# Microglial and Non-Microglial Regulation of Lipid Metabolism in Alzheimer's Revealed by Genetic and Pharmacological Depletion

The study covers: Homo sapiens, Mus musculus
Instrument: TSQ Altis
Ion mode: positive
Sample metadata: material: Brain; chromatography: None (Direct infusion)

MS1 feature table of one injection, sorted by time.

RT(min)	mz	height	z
0.06	535.0	4.4e5	-
0.06	721.0	4.1e5	-
0.07	538.1	5.9e5	-
0.07	579.9	5.2e5	-
0.07	629.8	4.7e5	-
0.07	687.6	4.3e5	-
0.08	588.5	4.8e5	-
0.08	628.8	4.5e5	-
0.08	649.5	3.9e5	-
0.08	837.3	5.6e5	-
0.08	717.1	5.0e5	-
0.08	622.8	5.0e5	-
0.08	708.9	4.7e5	-
0.08	521.9	4.1e5	-
0.09	780.1	7.1e5	-
0.09	744.1	4.6e5	-
0.09	676.7	4.1e5	-
0.09	687.0	4.1e5	-
0.09	587.7	4.0e5	-
0.09	824.1	3.9e5	-
0.10	915.1	4.9e5	-
0.10	630.9	4.8e5	-
0.10	759.8	4.7e5	-
0.10	664.0	4.4e5	-
0.10	908.1	4.3e5	-
0.10	637.8	4.1e5	-
0.11	507.0	5.6e5	-
0.11	583.7	5.5e5	-
0.11	575.7	4.8e5	-
0.11	732.9	4.0e5	-
0.11	670.8	3.9e5	-
0.11	712.9	3.8e5	-
0.12	801.0	5.9e5	-
0.12	748.0	5.8e5	-
0.12	876.3	4.6e5	-
0.12	628.5	4.6e5	-
0.12	623.9	4.5e5	-
0.12	885.3	4.3e5	-
0.12	942.8	4.0e5	1
0.12	914.0	3.8e5	-
0.13	610.8	5.7e5	-
0.13	634.9	4.7e5	-
0.13	973.4	4.6e5	-
0.13	864.4	4.5e5	-
0.13	990.7	4.0e5	-
0.13	510.7	6.0e5	-
0.13	778.0	5.6e5	-
0.13	744.5	5.0e5	-
0.13	594.5	4.6e5	-
0.13	557.5	4.2e5	-
0.13	920.3	4.2e5	-
0.13	949.0	3.9e5	-
0.13	520.2	3.8e5	-
0.14	804.2	7.2e5	-
0.14	675.5	5.9e5	-
0.14	662.9	5.5e5	-
0.14	523.6	5.0e5	-
0.14	865.8	4.4e5	-
0.14	715.8	4.3e5	-
0.15	595.1	8.6e5	-
0.15	952.4	4.2e5	-
0.16	806.1	7.5e5	-
0.16	780.1	7.3e5	-
0.16	746.0	5.2e5	-
0.17	738.7	9.8e5	-
0.17	572.8	5.3e5	-
0.17	852.6	4.9e5	-
0.17	787.0	4.3e5	-
0.17	830.0	4.1e5	-
0.17	508.7	4.0e5	-
0.17	919.7	3.9e5	-
0.18	753.8	7.5e5	-
0.18	820.5	6.4e5	-
0.18	636.4	5.9e5	-
0.18	552.5	4.2e5	-
0.18	560.0	4.2e5	-
0.18	588.4	4.1e5	-
0.18	989.6	3.8e5	-
0.18	730.9	6.0e5	-
0.18	718.0	3.9e5	-
0.18	907.5	3.8e5	1
0.19	834.4	8.4e5	-
0.19	760.3	8.2e5	1
0.19	811.4	7.4e5	-
0.19	634.5	5.7e5	-
0.19	836.5	5.5e5	-
0.19	577.8	5.3e5	-
0.19	515.9	5.1e5	-
0.19	514.1	4.8e5	-
0.19	978.3	4.1e5	-
0.19	744.1	3.9e5	-
0.20	763.6	6.4e5	-
0.20	802.1	6.0e5	-
0.20	748.0	5.9e5	-
0.20	832.2	4.9e5	-
0.20	714.3	4.2e5	-
0.20	870.5	4.1e5	-
0.20	676.7	4.1e5	-
0.20	685.9	4.0e5	-
0.20	691.9	3.8e5	-
0.21	593.0	5.3e5	-
0.21	532.4	4.9e5	-
0.21	626.3	4.5e5	-
0.21	875.9	3.9e5	-
0.22	663.5	7.0e5	-
0.22	803.7	6.3e5	-
0.22	601.6	4.3e5	-
0.22	621.7	3.9e5	-
0.23	679.1	5.7e5	-
0.23	506.2	5.7e5	-
0.23	786.0	5.1e5	-
0.23	910.5	4.6e5	-
0.23	560.9	4.0e5	-
0.23	677.7	5.4e5	-
0.23	732.0	4.8e5	-
0.23	915.5	4.5e5	-
0.23	927.5	3.9e5	-
0.24	613.7	5.8e5	-
0.24	706.7	5.4e5	-
0.24	865.4	5.4e5	-
0.24	928.7	4.8e5	-
0.24	725.7	4.6e5	-
0.24	638.3	4.3e5	-
0.24	845.1	4.1e5	-
0.24	604.8	4.1e5	-
0.24	886.5	4.0e5	-
0.24	718.9	3.9e5	-
0.25	854.1	4.7e5	-
0.25	891.4	4.6e5	-
0.25	714.8	4.4e5	-
0.25	702.9	4.3e5	-
0.25	557.2	3.8e5	-
0.25	985.1	3.8e5	1
0.26	545.5	5.3e5	-
0.26	595.5	4.6e5	-
0.26	847.3	4.3e5	-
0.26	824.1	4.2e5	-
0.26	639.5	4.1e5	-
0.26	553.6	4.0e5	-
0.26	566.8	4.0e5	-
0.26	901.4	4.0e5	-
0.26	870.1	3.9e5	-
0.26	994.7	3.9e5	-
0.27	651.3	1.6e6	-
0.27	652.2	1.1e6	-
0.27	661.7	5.5e5	-
0.27	845.5	5.4e5	-
0.27	822.8	5.0e5	-
0.27	525.6	4.8e5	-
0.27	636.9	4.5e5	-
0.27	851.4	4.4e5	-
0.27	920.2	4.0e5	-
0.28	714.3	7.9e5	-
0.28	715.8	6.0e5	-
0.28	634.1	4.7e5	-
0.28	710.2	4.5e5	-
0.28	935.8	4.4e5	-
0.28	515.1	4.2e5	-
0.28	538.2	3.9e5	-
0.28	934.1	3.9e5	-
0.28	673.8	3.8e5	-
0.28	687.0	3.8e5	-
0.28	710.6	8.3e5	-
0.28	550.8	6.4e5	-
0.28	943.9	5.8e5	-
0.28	698.2	5.2e5	-
0.28	747.2	5.1e5	-
0.28	554.6	4.6e5	-
0.29	755.0	7.6e5	-
0.29	630.0	4.3e5	-
0.29	600.1	3.8e5	-
0.30	810.5	2.0e6	-
0.30	809.5	1.3e6	-
0.30	617.1	6.0e5	-
0.30	596.9	4.9e5	-
0.30	605.0	4.6e5	-
0.30	625.0	4.3e5	-
0.30	688.0	4.0e5	-
0.30	973.4	3.9e5	-
0.31	821.2	4.7e5	-
0.31	664.6	4.6e5	-
0.31	920.7	4.2e5	-
0.32	836.1	4.8e5	-
0.32	576.3	4.6e5	-
0.32	957.7	4.5e5	-
0.32	864.6	4.2e5	-
0.33	779.5	1.4e6	-
0.33	613.6	6.5e5	-
0.33	595.8	5.4e5	-
0.33	877.8	4.2e5	1
0.33	718.2	4.1e5	-
0.33	674.3	3.9e5	-
0.33	757.5	7.7e5	-
0.33	563.1	7.6e5	-
0.33	574.8	5.5e5	-
0.33	560.1	5.1e5	-
0.33	842.9	4.9e5	-
0.33	621.4	4.3e5	-
0.33	600.9	4.2e5	-
0.33	869.5	3.8e5	-
0.34	745.9	5.7e5	-
0.34	625.2	4.9e5	-
0.34	686.3	4.7e5	-
0.34	539.7	4.1e5	-
0.34	672.9	3.9e5	-
0.34	867.2	3.8e5	-
0.35	543.8	7.5e5	-
0.35	537.3	5.4e5	-
0.35	613.9	5.1e5	-
0.35	696.9	4.8e5	-
0.35	637.6	4.3e5	-
0.35	958.6	4.0e5	-
0.35	664.0	4.0e5	-
0.35	703.8	3.9e5	-
0.35	874.6	3.9e5	-
0.35	910.0	3.8e5	-
0.35	875.5	3.8e5	-
0.36	870.9	4.0e5	-
0.36	620.3	3.8e5	-
0.36	951.3	3.8e5	-
0.37	730.5	5.9e5	-
0.37	656.4	5.8e5	-
0.37	605.5	4.6e5	-
0.37	597.8	4.5e5	-
0.37	961.7	4.3e5	-
0.37	594.3	4.3e5	-
0.37	650.4	4.2e5	-
0.37	957.2	4.2e5	-
0.37	956.1	4.2e5	-
0.37	719.2	3.9e5	-
0.38	723.4	1.1e6	-
0.38	721.4	8.9e5	-
0.38	880.6	4.9e5	1
0.38	943.5	4.4e5	-
0.38	763.1	4.2e5	-
0.38	955.4	4.1e5	-
0.38	543.3	4.0e5	-
0.38	535.7	3.9e5	-
0.38	569.3	1.4e6	-
0.38	822.1	4.9e5	-
0.38	570.8	4.6e5	-
0.38	631.8	4.6e5	-
0.38	572.2	4.4e5	-
0.38	676.6	4.0e5	-
0.38	899.2	3.9e5	-
0.38	916.3	3.8e5	-
0.38	994.4	3.8e5	-
0.39	511.1	4.8e5	-
0.39	605.0	4.7e5	-
0.39	647.3	4.4e5	-
0.39	592.8	4.2e5	-
0.39	977.5	4.1e5	-
0.39	984.4	4.1e5	-
0.39	563.3	4.0e5	-
0.39	959.6	4.0e5	-
0.39	895.4	3.8e5	-
0.40	595.2	9.1e5	-
0.40	609.5	4.4e5	-
0.40	927.8	4.1e5	-
0.40	913.4	4.0e5	-
0.40	672.5	3.9e5	-
0.41	752.9	5.4e5	-
0.41	645.3	4.3e5	-
0.41	825.3	4.1e5	-
0.42	706.5	1.1e6	-
0.42	899.6	5.4e5	-
0.42	616.9	4.6e5	-
0.42	519.0	4.2e5	-
0.43	876.5	5.6e5	-
0.43	658.9	4.7e5	-
0.43	538.0	4.5e5	-
0.43	905.5	4.0e5	-
0.43	882.5	4.0e5	1
0.43	894.3	3.9e5	-
0.43	509.7	3.8e5	-
0.43	711.4	1.6e6	-
0.43	764.8	5.6e5	-
0.43	532.4	4.8e5	-
0.43	873.4	4.3e5	-
0.44	712.4	1.6e6	1
0.44	512.3	8.2e5	-
0.44	569.8	6.0e5	-
0.44	510.9	5.6e5	-
0.44	831.5	4.9e5	-
0.44	686.9	4.4e5	-
0.44	591.0	4.4e5	-
0.44	852.0	4.0e5	-
0.45	746.7	6.6e5	-
0.45	777.2	6.1e5	-
0.45	638.8	5.3e5	-
0.45	828.4	5.2e5	-
0.45	603.4	4.3e5	-
0.45	641.9	4.3e5	-
0.45	556.9	4.2e5	-
0.45	691.4	4.0e5	-
0.45	865.1	3.8e5	-
0.46	597.8	4.4e5	-
0.46	645.0	4.1e5	-
0.46	866.9	3.9e5	-
0.46	936.0	3.8e5	-
0.47	511.9	6.8e5	-
0.47	668.4	4.2e5	-
0.47	878.8	4.0e5	-
0.47	660.0	3.8e5	-
0.48	539.3	6.1e5	-
0.48	721.7	5.2e5	-
0.48	628.9	4.7e5	-
0.48	992.5	4.2e5	-
0.48	972.8	3.9e5	-
0.49	613.4	6.7e5	-
0.49	901.6	4.3e5	-
0.49	943.2	4.0e5	-
0.49	751.2	4.0e5	-
0.49	526.9	3.9e5	-
0.49	599.0	7.6e5	-
0.49	734.5	7.5e5	-
0.49	599.6	5.5e5	-
0.49	601.8	4.7e5	-
0.49	916.7	4.3e5	1
0.49	845.0	4.0e5	-
0.49	608.1	3.9e5	-
0.49	598.2	3.9e5	-
0.49	654.3	3.8e5	-
0.50	725.4	6.0e5	-
0.50	979.9	5.7e5	-
0.50	556.4	4.3e5	-
0.50	516.0	4.3e5	-
0.50	860.4	4.3e5	-
0.50	908.6	4.1e5	-
0.51	692.9	4.9e5	-
0.51	627.2	4.0e5	-
0.51	843.3	4.0e5	-
0.51	571.1	3.9e5	-
0.51	978.5	3.8e5	-
0.52	601.3	9.1e5	1
0.52	600.3	7.3e5	-
0.52	784.9	5.6e5	-
0.52	625.2	5.4e5	-
0.52	603.0	4.8e5	-
0.52	825.6	4.5e5	-
0.52	538.1	4.3e5	-
0.52	604.3	4.1e5	-
0.52	632.2	4.1e5	-
0.52	616.5	4.1e5	-
0.52	728.0	4.0e5	-
0.52	937.9	3.9e5	-
0.53	727.5	6.9e5	-
0.53	728.7	6.4e5	-
0.53	591.9	6.0e5	-
0.53	593.4	5.2e5	-
0.53	733.6	5.0e5	-
0.53	846.0	4.5e5	-
0.53	718.4	4.2e5	-
0.53	535.2	3.9e5	-
0.53	748.1	3.9e5	-
0.53	572.5	3.9e5	-
0.53	864.6	3.9e5	-
0.53	875.1	3.8e5	-
0.54	753.2	6.4e5	-
0.54	776.2	5.9e5	-
0.54	567.0	5.0e5	-
0.54	846.6	4.9e5	-
0.54	597.1	4.2e5	-
0.54	667.0	4.2e5	-
0.54	716.3	4.0e5	-
0.54	836.0	3.9e5	-
0.54	853.8	3.8e5	-
0.54	609.8	3.8e5	-
0.54	760.1	7.2e5	-
0.54	550.8	6.3e5	-
0.54	582.8	5.1e5	-
0.54	751.6	4.7e5	-
0.54	637.8	4.4e5	-
0.54	996.7	4.3e5	-
0.54	995.7	4.1e5	-
0.54	914.7	4.1e5	1
0.54	933.1	4.0e5	-
0.54	522.2	3.9e5	-
0.55	674.4	8.2e5	-
0.55	545.0	7.6e5	-
0.55	544.0	4.8e5	-
0.55	635.8	4.8e5	-
0.55	923.1	4.5e5	-
0.55	699.4	4.3e5	-
0.55	685.2	4.2e5	-
0.55	552.9	4.1e5	-
0.55	714.4	4.0e5	-
0.55	909.4	4.0e5	-
0.55	657.6	4.0e5	-
0.55	540.8	3.9e5	-
0.55	639.5	3.9e5	-
0.55	629.7	3.9e5	-
0.55	968.5	3.8e5	-
0.56	653.3	5.8e5	-
0.56	636.8	4.9e5	-
0.56	600.9	4.7e5	-
0.56	557.6	4.2e5	-
0.56	615.3	4.1e5	-
0.57	606.3	1.2e6	-
0.57	607.2	8.8e5	-
